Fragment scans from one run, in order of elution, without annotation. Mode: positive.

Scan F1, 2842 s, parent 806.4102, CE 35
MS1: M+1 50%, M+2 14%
641.340 ... 1000,
491.266 ... 785,
642.410 ... 371,
638.356 ... 356,
326.092 ... 141,
639.373 ... 141,
492.394 ... 137,
613.487 ... 137,
788.493 ... 123,
542.251 ... 103,
473.273 ... 103,
524.295 ... 102,
623.389 ... 88,
397.176 ... 79,
614.545 ... 57,
735.345 ... 43,
382.161 ... 42,
471.254 ... 40,
789.638 ... 34,
543.397 ... 34,
327.245 ... 32,
474.292 ... 31

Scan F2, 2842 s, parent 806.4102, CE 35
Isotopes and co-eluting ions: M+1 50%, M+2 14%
642.367 ... 1000,
492.286 ... 631,
491.286 ... 464,
641.507 ... 461,
643.427 ... 428,
639.359 ... 402,
493.377 ... 206,
640.358 ... 204,
326.218 ... 187,
789.341 ... 118,
614.417 ... 117,
327.250 ... 112,
525.358 ... 109,
543.397 ... 105,
638.410 ... 93,
624.375 ... 87,
473.283 ... 87,
474.265 ... 75,
790.497 ... 73,
615.440 ... 72,
542.283 ... 64,
544.362 ... 47

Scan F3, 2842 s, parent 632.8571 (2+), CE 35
952.613 ... 1000,
469.360 ... 300,
550.391 ... 295,
476.869 ... 262,
313.160 ... 218,
1052.642 ... 187,
582.511 ... 177,
779.331 ... 172,
1099.645 ... 171,
796.450 ... 152,
468.246 ... 149,
536.436 ... 137,
953.727 ... 135,
541.785 ... 118,
666.248 ... 82,
610.090 ... 74,
683.478 ... 71,
809.677 ... 62,
762.381 ... 52,
695.615 ... 51,
615.293 ... 48,
526.869 ... 45

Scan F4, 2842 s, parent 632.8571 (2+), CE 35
952.654 ... 1000,
550.486 ... 458,
953.624 ... 385,
476.972 ... 335,
469.325 ... 290,
313.146 ... 253,
536.608 ... 222,
542.007 ... 193,
1052.677 ... 178,
582.399 ... 170,
1099.677 ... 151,
779.393 ... 129,
468.385 ... 126,
796.431 ... 105,
683.319 ... 93,
1100.685 ... 86,
809.536 ... 83,
610.136 ... 78,
666.289 ... 73,
1053.659 ... 72,
583.498 ... 71,
624.254 ... 68

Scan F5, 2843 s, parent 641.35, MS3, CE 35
623.356 ... 1000,
613.423 ... 572,
524.317 ... 439,
471.344 ... 249,
397.291 ... 247,
453.230 ... 208,
382.127 ... 153,
526.115 ... 133,
499.346 ... 93,
570.359 ... 89,
415.176 ... 83,
326.287 ... 82,
387.303 ... 81,
496.321 ... 79,
425.152 ... 75,
498.124 ... 73,
552.381 ... 67,
595.448 ... 67,
542.484 ... 66,
605.581 ... 65,
379.316 ... 63,
227.205 ... 59

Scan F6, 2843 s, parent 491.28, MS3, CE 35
326.131 ... 1000,
227.010 ... 512,
199.106 ... 69,
265.062 ... 67,
473.376 ... 43,
165.985 ... 42

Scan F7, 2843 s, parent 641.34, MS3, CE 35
623.413 ... 1000,
613.397 ... 770,
524.269 ... 526,
397.296 ... 326,
471.340 ... 305,
453.068 ... 249,
382.187 ... 200,
526.343 ... 131,
473.274 ... 131,
415.295 ... 125,
326.209 ... 122,
542.335 ... 115,
227.090 ... 109,
552.471 ... 107,
425.314 ... 101,
605.431 ... 95,
496.405 ... 72,
570.276 ... 63,
595.395 ... 63,
481.254 ... 62,
499.453 ... 58,
379.385 ... 58

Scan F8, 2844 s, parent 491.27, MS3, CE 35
326.185 ... 1000,
227.121 ... 650,
265.028 ... 137,
199.100 ... 81,
473.315 ... 62

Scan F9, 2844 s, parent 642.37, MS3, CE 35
624.461 ... 1000,
614.377 ... 653,
525.342 ... 403,
527.202 ... 177,
472.477 ... 128,
454.277 ... 124,
524.289 ... 115,
471.524 ... 104,
397.154 ... 102,
453.224 ... 100,
426.413 ... 96,
383.232 ... 95,
500.348 ... 94,
382.312 ... 77,
497.299 ... 77,
606.646 ... 64,
326.280 ... 63,
317.190 ... 59,
398.054 ... 57,
474.190 ... 57,
543.505 ... 56,
379.279 ... 56

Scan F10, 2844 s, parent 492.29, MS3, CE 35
327.193 ... 1000,
326.122 ... 565,
227.027 ... 460,
228.170 ... 228,
474.161 ... 89,
265.263 ... 84,
446.339 ... 55,
377.254 ... 48,
266.182 ... 47,
200.053 ... 45,
199.431 ... 35,
211.880 ... 24

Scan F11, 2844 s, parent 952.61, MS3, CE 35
924.602 ... 1000,
779.408 ... 327,
666.412 ... 175,
762.426 ... 160,
796.673 ... 158,
935.670 ... 124,
649.333 ... 91,
683.576 ... 89,
751.634 ... 73,
497.520 ... 72,
621.428 ... 71,
552.966 ... 66,
682.910 ... 65,
536.311 ... 61,
471.023 ... 59,
570.434 ... 56,
763.452 ... 55,
638.666 ... 44,
665.537 ... 41,
551.284 ... 32,
893.872 ... 31,
454.372 ... 30

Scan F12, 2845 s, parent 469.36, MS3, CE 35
452.500 ... 1000,
304.278 ... 731,
322.292 ... 590,
451.601 ... 245,
245.201 ... 163,
259.448 ... 145,
287.366 ... 141,
305.304 ... 132,
434.468 ... 92,
216.998 ... 69,
407.074 ... 60,
433.451 ... 58,
313.372 ... 44,
258.842 ... 43,
416.451 ... 40,
339.094 ... 33,
276.525 ... 30,
246.180 ... 27,
154.889 ... 26,
410.305 ... 25

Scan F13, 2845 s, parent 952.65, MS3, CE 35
924.674 ... 1000,
683.363 ... 282,
779.385 ... 252,
935.733 ... 232,
666.405 ... 177,
621.305 ... 126,
497.552 ... 109,
762.050 ... 93,
648.786 ... 79,
907.760 ... 76,
796.436 ... 76,
762.699 ... 74,
934.670 ... 71,
649.468 ... 63,
341.276 ... 61,
327.231 ... 57,
923.934 ... 57,
768.700 ... 54,
740.632 ... 53,
569.081 ... 50,
508.208 ... 48,
910.808 ... 43

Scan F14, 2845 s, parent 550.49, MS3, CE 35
541.908 ... 1000,
536.414 ... 750,
533.270 ... 660,
471.416 ... 521,
527.894 ... 471,
484.837 ... 455,
494.095 ... 407,
247.050 ... 210,
485.531 ... 207,
476.757 ... 205,
428.760 ... 189,
519.384 ... 183,
542.510 ... 144,
420.993 ... 143,
477.531 ... 138,
533.964 ... 110,
463.021 ... 104,
200.406 ... 98,
229.022 ... 92,
472.265 ... 88,
478.474 ... 81,
339.342 ... 81

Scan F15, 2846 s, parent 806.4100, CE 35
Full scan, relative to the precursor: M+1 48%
642.417 ... 1000,
492.327 ... 528,
491.326 ... 430,
639.400 ... 394,
641.524 ... 345,
643.372 ... 232,
326.108 ... 114,
614.381 ... 111,
789.359 ... 109,
640.519 ... 104,
638.378 ... 99,
624.360 ... 95,
543.262 ... 94,
327.193 ... 93,
493.401 ... 84,
474.258 ... 72,
473.318 ... 66,
525.346 ... 61,
736.497 ... 55,
613.408 ... 53,
542.180 ... 46,
472.409 ... 45

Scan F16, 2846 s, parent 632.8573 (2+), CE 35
952.577 ... 1000,
469.344 ... 301,
550.381 ... 282,
476.896 ... 236,
313.182 ... 189,
536.397 ... 171,
582.437 ... 158,
1099.617 ... 143,
1052.642 ... 131,
541.816 ... 113,
468.260 ... 112,
779.495 ... 110,
796.375 ... 110,
953.687 ... 106,
624.167 ... 88,
683.370 ... 74,
809.538 ... 70,
666.408 ... 68,
609.953 ... 58,
938.604 ... 52,
762.421 ... 46,
526.937 ... 38

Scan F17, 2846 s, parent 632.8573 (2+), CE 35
952.635 ... 1000,
550.484 ... 394,
953.613 ... 369,
469.345 ... 315,
476.996 ... 226,
313.176 ... 220,
779.391 ... 171,
582.506 ... 157,
542.011 ... 153,
536.546 ... 137,
1052.636 ... 129,
1099.739 ... 126,
796.409 ... 117,
468.209 ... 77,
609.975 ... 76,
683.453 ... 74,
1100.799 ... 72,
809.595 ... 71,
624.203 ... 67,
583.495 ... 66,
470.345 ... 61,
666.343 ... 59

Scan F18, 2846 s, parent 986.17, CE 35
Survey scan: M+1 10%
969.594 ... 1000,
959.586 ... 272,
610.590 ... 260,
633.656 ... 227,
844.909 ... 174,
748.621 ... 171,
800.861 ... 170,
825.447 ... 160,
898.939 ... 156,
897.663 ... 151,
654.413 ... 146,
866.043 ... 133,
474.321 ... 124,
742.573 ... 106,
970.292 ... 99,
941.045 ... 91,
929.780 ... 83,
965.610 ... 73,
960.238 ... 66,
933.983 ... 61,
963.428 ... 60,
962.504 ... 57

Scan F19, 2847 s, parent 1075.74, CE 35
901.078 ... 1000,
1020.022 ... 634,
901.765 ... 633,
577.336 ... 458,
669.441 ... 448,
1055.061 ... 444,
1057.853 ... 348,
906.337 ... 347,
752.468 ... 337,
725.811 ... 329,
754.201 ... 269,
835.982 ... 257,
813.714 ... 234,
786.127 ... 233,
410.422 ... 200,
439.359 ... 193,
544.584 ... 183,
682.418 ... 156,
743.677 ... 133,
956.606 ... 128,
1020.861 ... 121,
894.616 ... 116

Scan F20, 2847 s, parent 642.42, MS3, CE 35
624.343 ... 1000,
614.469 ... 490,
525.338 ... 419,
472.199 ... 336,
397.111 ... 223,
454.181 ... 196,
398.237 ... 161,
500.162 ... 158,
524.689 ... 141,
606.461 ... 134,
527.372 ... 116,
382.332 ... 99,
383.218 ... 94,
416.302 ... 81,
596.311 ... 81,
498.990 ... 70,
327.053 ... 68,
426.055 ... 65,
543.521 ... 61,
497.263 ... 60,
526.492 ... 57,
453.309 ... 57

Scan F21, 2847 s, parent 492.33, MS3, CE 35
327.228 ... 1000,
326.181 ... 809,
226.976 ... 581,
228.011 ... 417,
474.261 ... 133,
199.131 ... 113,
266.264 ... 107,
265.040 ... 101,
446.279 ... 41,
297.774 ... 31,
456.468 ... 21

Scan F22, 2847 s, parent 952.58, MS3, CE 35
924.754 ... 1000,
779.563 ... 254,
935.659 ... 245,
666.430 ... 228,
762.449 ... 177,
796.471 ... 138,
497.505 ... 88,
553.288 ... 86,
751.487 ... 82,
584.356 ... 79,
665.620 ... 77,
778.779 ... 68,
471.430 ... 64,
621.295 ... 62,
648.844 ... 49,
539.247 ... 48,
567.363 ... 48,
683.463 ... 41,
576.312 ... 41,
525.242 ... 40,
740.687 ... 40,
357.361 ... 40

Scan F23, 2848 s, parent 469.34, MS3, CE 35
452.376 ... 1000,
304.348 ... 304,
322.366 ... 285,
433.517 ... 215,
287.205 ... 162,
451.089 ... 140,
157.154 ... 128,
276.369 ... 98,
305.261 ... 97,
259.114 ... 46,
245.249 ... 39,
409.337 ... 38,
217.203 ... 32,
435.586 ... 29,
244.235 ... 23

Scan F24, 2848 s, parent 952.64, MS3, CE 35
924.636 ... 1000,
779.509 ... 295,
935.622 ... 216,
762.442 ... 212,
666.274 ... 177,
683.373 ... 114,
649.339 ... 93,
934.830 ... 73,
761.641 ... 72,
497.341 ... 62,
908.631 ... 60,
435.270 ... 55,
553.533 ... 52,
796.558 ... 47,
663.151 ... 47,
740.604 ... 45,
567.459 ... 43,
751.394 ... 43,
763.552 ... 42,
536.286 ... 40,
680.787 ... 39,
471.299 ... 39

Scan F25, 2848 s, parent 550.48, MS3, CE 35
536.377 ... 1000,
541.803 ... 761,
533.447 ... 501,
494.043 ... 447,
478.161 ... 213,
527.721 ... 211,
528.507 ... 189,
487.026 ... 179,
479.678 ... 172,
476.951 ... 161,
537.022 ... 151,
542.589 ... 139,
449.511 ... 124,
457.893 ... 111,
484.473 ... 111,
435.752 ... 103,
485.975 ... 97,
532.262 ... 83,
444.075 ... 77,
520.603 ... 77,
211.216 ... 75,
468.652 ... 73

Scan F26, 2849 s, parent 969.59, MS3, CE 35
865.913 ... 1000

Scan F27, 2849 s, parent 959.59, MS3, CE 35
531.776 ... 1000,
719.337 ... 426,
523.200 ... 321

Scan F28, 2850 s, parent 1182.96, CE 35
1100.297 ... 1000,
1041.744 ... 706,
899.878 ... 702,
1155.633 ... 593,
742.606 ... 486,
780.390 ... 462,
725.389 ... 428,
736.726 ... 418,
919.048 ... 417,
1146.840 ... 409,
873.555 ... 379,
922.127 ... 377,
1106.033 ... 376,
718.753 ... 354,
1034.454 ... 333,
1154.023 ... 321,
881.943 ... 309,
1038.093 ... 278,
1152.852 ... 246,
1080.204 ... 242,
568.539 ... 227,
1076.630 ... 216

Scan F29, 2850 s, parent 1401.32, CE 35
1171.151 ... 1000,
1057.679 ... 838,
1363.171 ... 723,
997.814 ... 473,
1203.936 ... 442,
1328.348 ... 398,
1119.217 ... 361,
991.934 ... 297,
1304.043 ... 268,
1306.630 ... 241,
1150.927 ... 237,
1338.300 ... 207,
475.528 ... 176,
1280.782 ... 175,
926.760 ... 159,
690.361 ... 158,
1032.787 ... 139,
856.682 ... 138,
647.850 ... 131,
515.180 ... 110,
834.415 ... 106,
908.830 ... 105

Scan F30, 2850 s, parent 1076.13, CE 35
902.933 ... 1000,
582.139 ... 637,
978.948 ... 577,
462.892 ... 520,
947.675 ... 496,
901.930 ... 432,
653.615 ... 379,
661.121 ... 379,
1011.603 ... 366,
607.344 ... 311,
1058.411 ... 237,
962.076 ... 227,
490.328 ... 185,
382.426 ... 178

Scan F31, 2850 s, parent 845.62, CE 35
714.471 ... 1000,
601.388 ... 379,
615.367 ... 323,
502.378 ... 156,
686.459 ... 130,
452.313 ... 126,
587.424 ... 76,
697.524 ... 71,
339.182 ... 70,
504.296 ... 69,
732.548 ... 62,
827.369 ... 39,
391.264 ... 39,
584.231 ... 37,
487.243 ... 32,
522.332 ... 32,
771.423 ... 31,
600.061 ... 30,
435.394 ... 23,
598.359 ... 23,
573.454 ... 22

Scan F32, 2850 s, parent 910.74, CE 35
767.149 ... 1000,
893.473 ... 667,
512.501 ... 493,
602.483 ... 326,
880.779 ... 270,
756.546 ... 197

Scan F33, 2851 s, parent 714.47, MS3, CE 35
601.491 ... 1000,
686.361 ... 483,
697.349 ... 476,
696.580 ... 466,
459.219 ... 433,
586.449 ... 395,
339.358 ... 290,
486.227 ... 170,
502.329 ... 163,
487.147 ... 108,
571.742 ... 102,
504.310 ... 94,
551.476 ... 90,
309.921 ... 88,
603.243 ... 75,
584.523 ... 71,
401.241 ... 58,
669.794 ... 55,
558.526 ... 53,
685.703 ... 49,
391.615 ... 49,
306.533 ... 47

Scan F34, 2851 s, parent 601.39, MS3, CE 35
584.442 ... 1000,
573.314 ... 580,
502.229 ... 489,
339.076 ... 297,
532.389 ... 248,
473.341 ... 131,
583.353 ... 125,
391.366 ... 110,
556.064 ... 108,
459.326 ... 71,
291.900 ... 60,
471.375 ... 58,
456.808 ... 50,
415.279 ... 39,
228.270 ... 36,
571.889 ... 31,
246.271 ... 27,
516.352 ... 26,
489.981 ... 26,
433.199 ... 21,
445.414 ... 21

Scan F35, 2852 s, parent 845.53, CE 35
714.397 ... 1000,
615.467 ... 442,
601.339 ... 440,
502.285 ... 161,
686.489 ... 155,
504.305 ... 117,
827.595 ... 107,
452.376 ... 95,
339.270 ... 94,
732.422 ... 77,
697.440 ... 66,
405.368 ... 64,
587.402 ... 53,
391.210 ... 48,
487.163 ... 41,
522.294 ... 40,
696.600 ... 35,
584.258 ... 33,
726.899 ... 32,
803.610 ... 29,
486.152 ... 27,
573.489 ... 26

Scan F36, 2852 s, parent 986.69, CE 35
941.434 ... 1000,
965.726 ... 857,
956.911 ... 763,
969.770 ... 742,
970.709 ... 323,
942.707 ... 312,
934.458 ... 306,
959.539 ... 299,
900.688 ... 271,
946.597 ... 192,
821.635 ... 177,
871.426 ... 176,
754.262 ... 164,
786.928 ... 159,
743.177 ... 159,
868.606 ... 154,
749.686 ... 138,
865.925 ... 130,
792.249 ... 129,
953.041 ... 121,
819.492 ... 119,
951.614 ... 111

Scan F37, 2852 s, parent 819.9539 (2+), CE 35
1395.681 ... 1000,
1019.533 ... 410,
1396.716 ... 401,
984.568 ... 398,
655.389 ... 368,
620.339 ... 319,
985.510 ... 153,
1020.627 ... 125,
1263.596 ... 91,
244.238 ... 69,
621.391 ... 39,
1397.333 ... 35,
656.389 ... 28,
879.617 ... 27,
1378.594 ... 27,
782.636 ... 24,
1066.056 ... 24,
698.515 ... 21,
1264.632 ... 21

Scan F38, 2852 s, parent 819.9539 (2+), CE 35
802.338 ... 1000,
803.499 ... 605,
1106.884 ... 524,
742.681 ... 448,
1166.408 ... 439,
1198.339 ... 397,
660.856 ... 379,
518.320 ... 361,
375.773 ... 313,
796.736 ... 261,
694.689 ... 254,
685.512 ... 253,
1167.862 ... 232,
670.488 ... 222,
655.493 ... 210,
872.063 ... 194,
706.234 ... 193,
347.687 ... 187,
265.251 ... 180,
562.224 ... 168,
749.763 ... 165,
272.402 ... 151

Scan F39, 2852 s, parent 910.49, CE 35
827.902 ... 1000,
424.259 ... 337,
779.392 ... 305,
825.939 ... 294,
560.552 ... 158,
585.521 ... 155,
588.240 ... 150,
751.651 ... 150,
454.313 ... 133,
893.801 ... 114,
468.321 ... 90,
454.945 ... 72,
339.102 ... 49

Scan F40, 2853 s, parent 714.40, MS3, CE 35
697.525 ... 1000,
601.478 ... 987,
696.583 ... 440,
487.138 ... 384,
584.360 ... 276,
339.369 ... 274,
504.320 ... 260,
502.349 ... 177,
583.533 ... 119,
391.322 ... 118,
686.398 ... 116,
669.085 ... 115,
586.520 ... 102,
558.171 ... 93,
572.264 ... 83,
459.068 ... 74,
514.672 ... 50,
484.474 ... 48,
603.340 ... 41,
374.007 ... 40,
425.289 ... 40,
555.215 ... 33

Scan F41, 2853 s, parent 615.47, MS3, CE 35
502.310 ... 1000,
598.342 ... 751,
570.160 ... 495,
339.256 ... 453,
587.564 ... 442,
484.606 ... 340,
485.287 ... 249,
597.504 ... 244,
211.028 ... 151,
405.090 ... 143,
293.355 ... 136,
306.157 ... 117,
487.125 ... 95,
377.168 ... 93,
360.484 ... 85,
163.874 ... 70,
183.248 ... 49,
247.114 ... 49,
473.703 ... 34

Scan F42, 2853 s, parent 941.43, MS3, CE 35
864.733 ... 1000,
576.278 ... 177

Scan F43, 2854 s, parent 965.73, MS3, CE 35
748.578 ... 1000,
817.500 ... 399,
510.203 ... 366,
922.049 ... 287

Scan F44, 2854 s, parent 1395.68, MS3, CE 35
1377.799 ... 1000,
1378.884 ... 917,
559.531 ... 683,
1151.475 ... 635,
1245.823 ... 500,
1031.550 ... 442,
1014.712 ... 390,
1360.621 ... 371,
1367.789 ... 352,
770.578 ... 327,
663.539 ... 288,
889.597 ... 271,
1333.621 ... 256,
1156.749 ... 235,
854.702 ... 197,
690.535 ... 191,
1232.837 ... 184,
1349.914 ... 169,
872.580 ... 167,
1054.803 ... 165,
1020.526 ... 145,
528.204 ... 140

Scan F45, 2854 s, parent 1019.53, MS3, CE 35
758.345 ... 1000,
776.493 ... 878,
1002.372 ... 519,
655.449 ... 519,
1001.048 ... 211,
759.348 ... 153,
865.537 ... 127,
422.526 ... 124,
740.698 ... 102,
616.644 ... 68,
365.320 ... 64,
604.712 ... 62,
384.315 ... 60,
299.369 ... 60,
746.631 ... 55,
337.048 ... 54,
663.526 ... 51,
559.259 ... 51,
838.570 ... 48,
741.372 ... 47,
759.958 ... 41,
366.324 ... 38

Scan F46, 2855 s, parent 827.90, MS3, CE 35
770.378 ... 1000,
593.277 ... 963,
369.037 ... 257,
272.013 ... 182

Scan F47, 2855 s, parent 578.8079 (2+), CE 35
682.457 ... 1000,
475.353 ... 598,
1007.600 ... 290,
504.303 ... 105,
554.414 ... 61,
908.550 ... 60,
603.328 ... 51,
716.421 ... 22

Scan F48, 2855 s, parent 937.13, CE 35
920.609 ... 1000,
918.645 ... 660,
911.468 ... 339,
901.320 ... 334,
867.514 ... 331,
919.595 ... 315,
888.356 ... 298,
908.657 ... 291,
573.017 ... 230,
555.165 ... 191,
915.397 ... 185,
859.732 ... 160,
674.182 ... 139,
709.679 ... 131,
620.546 ... 125,
740.313 ... 124,
452.263 ... 121,
892.423 ... 116,
828.722 ... 113,
784.410 ... 106,
595.588 ... 104,
833.464 ... 88

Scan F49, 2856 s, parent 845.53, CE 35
714.407 ... 1000,
601.443 ... 454,
615.378 ... 346,
502.373 ... 201,
686.472 ... 147,
339.208 ... 127,
504.313 ... 118,
697.440 ... 111,
827.511 ... 106,
732.432 ... 104,
587.413 ... 96,
452.272 ... 94,
391.356 ... 72,
487.354 ... 71,
522.312 ... 68,
584.252 ... 61,
828.648 ... 37,
459.207 ... 35,
573.334 ... 34,
696.472 ... 33,
405.175 ... 33,
600.789 ... 31

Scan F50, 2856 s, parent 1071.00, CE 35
1054.720 ... 1000,
611.176 ... 822,
757.351 ... 755,
660.396 ... 750,
871.345 ... 746,
497.475 ... 657,
1052.475 ... 627,
1053.616 ... 618,
1026.159 ... 593,
698.523 ... 575,
694.589 ... 570,
956.705 ... 570,
888.516 ... 542,
852.820 ... 520,
940.440 ... 442,
793.815 ... 431,
1042.392 ... 386,
753.747 ... 367,
972.538 ... 307,
936.130 ... 295,
818.519 ... 269,
1035.209 ... 265

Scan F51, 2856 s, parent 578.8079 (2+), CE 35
682.462 ... 1000,
475.216 ... 573,
1007.522 ... 278,
683.445 ... 245,
504.400 ... 201,
1008.614 ... 116,
554.381 ... 103,
603.307 ... 90,
476.326 ... 77,
908.567 ... 40,
716.314 ... 30

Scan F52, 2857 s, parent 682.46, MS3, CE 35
654.454 ... 1000,
583.401 ... 363,
552.219 ... 155,
455.373 ... 154,
665.495 ... 149,
664.494 ... 94,
554.474 ... 84,
524.462 ... 82,
637.583 ... 77,
427.324 ... 72,
314.198 ... 72,
566.453 ... 57,
453.278 ... 57,
486.347 ... 46,
441.502 ... 40,
342.182 ... 39,
523.734 ... 34,
568.436 ... 33,
538.290 ... 28,
413.271 ... 24,
567.330 ... 23,
473.072 ... 23

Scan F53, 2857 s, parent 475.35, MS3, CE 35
326.231 ... 1000,
227.111 ... 515,
199.076 ... 172,
249.174 ... 146,
457.169 ... 114,
429.136 ... 39,
149.834 ... 34,
381.181 ... 29,
297.732 ... 20

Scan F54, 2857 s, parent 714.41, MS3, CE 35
601.380 ... 1000,
697.518 ... 886,
686.505 ... 275,
586.273 ... 228,
339.301 ... 221,
487.303 ... 214,
502.389 ... 205,
696.566 ... 171,
572.454 ... 171,
584.331 ... 166,
504.330 ... 163,
486.441 ... 138,
391.154 ... 134,
669.369 ... 130,
459.166 ... 106,
558.336 ... 89,
615.411 ... 87,
452.294 ... 75,
556.059 ... 60,
685.681 ... 54,
211.161 ... 39,
306.190 ... 36

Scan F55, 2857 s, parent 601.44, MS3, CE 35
584.357 ... 1000,
502.358 ... 764,
339.214 ... 434,
573.380 ... 321,
556.495 ... 258,
583.530 ... 213,
555.307 ... 155,
390.968 ... 135,
473.059 ... 98,
274.166 ... 91,
428.332 ... 84,
471.243 ... 83,
374.417 ... 49,
459.453 ... 44,
291.706 ... 42,
445.373 ... 42,
438.299 ... 30,
373.352 ... 29,
420.294 ... 27,
504.553 ... 26,
415.396 ... 21

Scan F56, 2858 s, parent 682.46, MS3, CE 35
654.495 ... 1000,
583.488 ... 403,
665.480 ... 364,
455.328 ... 243,
664.400 ... 156,
552.207 ... 150,
566.340 ... 125,
524.375 ... 83,
342.220 ... 73,
537.839 ... 65,
637.481 ... 54,
567.430 ... 52,
441.313 ... 46,
582.854 ... 43,
638.604 ... 39,
554.533 ... 39,
585.061 ... 38,
427.409 ... 38,
453.144 ... 35,
473.277 ... 33,
555.450 ... 28,
314.213 ... 22

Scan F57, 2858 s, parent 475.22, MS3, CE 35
326.232 ... 1000,
227.075 ... 543,
199.124 ... 106,
457.248 ... 102,
249.161 ... 74,
429.251 ... 41,
388.075 ... 25

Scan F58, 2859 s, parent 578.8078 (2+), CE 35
682.429 ... 1000,
475.268 ... 587,
1007.633 ... 313,
504.256 ... 123,
554.294 ... 104,
603.383 ... 97,
908.558 ... 74,
716.225 ... 20

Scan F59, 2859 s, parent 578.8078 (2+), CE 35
682.452 ... 1000,
475.249 ... 567,
1007.571 ... 290,
683.540 ... 164,
504.341 ... 146,
554.326 ... 100,
908.487 ... 87,
1008.631 ... 84,
603.286 ... 82,
476.271 ... 35,
716.356 ... 25,
441.395 ... 22,
490.222 ... 22

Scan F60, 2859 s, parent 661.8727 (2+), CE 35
633.775 ... 1000,
610.180 ... 887,
643.445 ... 414,
452.373 ... 384,
498.486 ... 369,
534.589 ... 363,
531.310 ... 345,
368.676 ... 344,
390.430 ... 342,
519.073 ... 319,
324.098 ... 309,
1129.766 ... 271,
644.193 ... 248,
234.914 ... 218,
588.403 ... 186,
446.561 ... 177,
505.470 ... 177,
463.558 ... 132,
1220.657 ... 109,
464.721 ... 77,
542.267 ... 75

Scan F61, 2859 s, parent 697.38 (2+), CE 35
1081.634 ... 1000,
469.411 ... 476,
1063.590 ... 399,
614.898 ... 381,
541.367 ... 378,
532.408 ... 257,
313.264 ... 236,
925.517 ... 206,
582.397 ... 169,
908.340 ... 151,
794.491 ... 149,
809.576 ... 136,
679.726 ... 124,
1210.756 ... 120,
907.317 ... 117,
1064.715 ... 113,
600.910 ... 99,
1052.688 ... 96,
583.520 ... 95,
605.801 ... 83,
1165.677 ... 72,
938.675 ... 68

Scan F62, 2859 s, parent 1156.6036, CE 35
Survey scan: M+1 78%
1007.623 ... 1000,
682.433 ... 921,
583.448 ... 198,
908.560 ... 158,
654.553 ... 143,
960.421 ... 130,
1057.520 ... 126,
1138.535 ... 105,
455.224 ... 73,
979.661 ... 52,
585.371 ... 44,
990.597 ... 37,
665.455 ... 28,
989.532 ... 27,
554.540 ... 27,
453.251 ... 26,
1139.532 ... 26,
811.517 ... 25,
475.274 ... 25,
425.116 ... 24,
436.975 ... 23,
666.501 ... 22

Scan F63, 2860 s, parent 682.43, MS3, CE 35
654.418 ... 1000,
583.445 ... 515,
665.492 ... 226,
455.384 ... 219,
552.173 ... 138,
664.500 ... 134,
524.230 ... 112,
566.203 ... 101,
638.638 ... 84,
554.405 ... 84,
427.385 ... 82,
342.168 ... 66,
453.209 ... 57,
637.790 ... 54,
314.342 ... 47,
567.644 ... 38,
571.232 ... 33,
538.399 ... 29,
613.384 ... 28,
486.399 ... 25,
472.481 ... 23,
473.360 ... 22

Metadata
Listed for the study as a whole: food metagenome, blank sample
Instrument: LTQ-FT (Thermo Fisher Scientific)
This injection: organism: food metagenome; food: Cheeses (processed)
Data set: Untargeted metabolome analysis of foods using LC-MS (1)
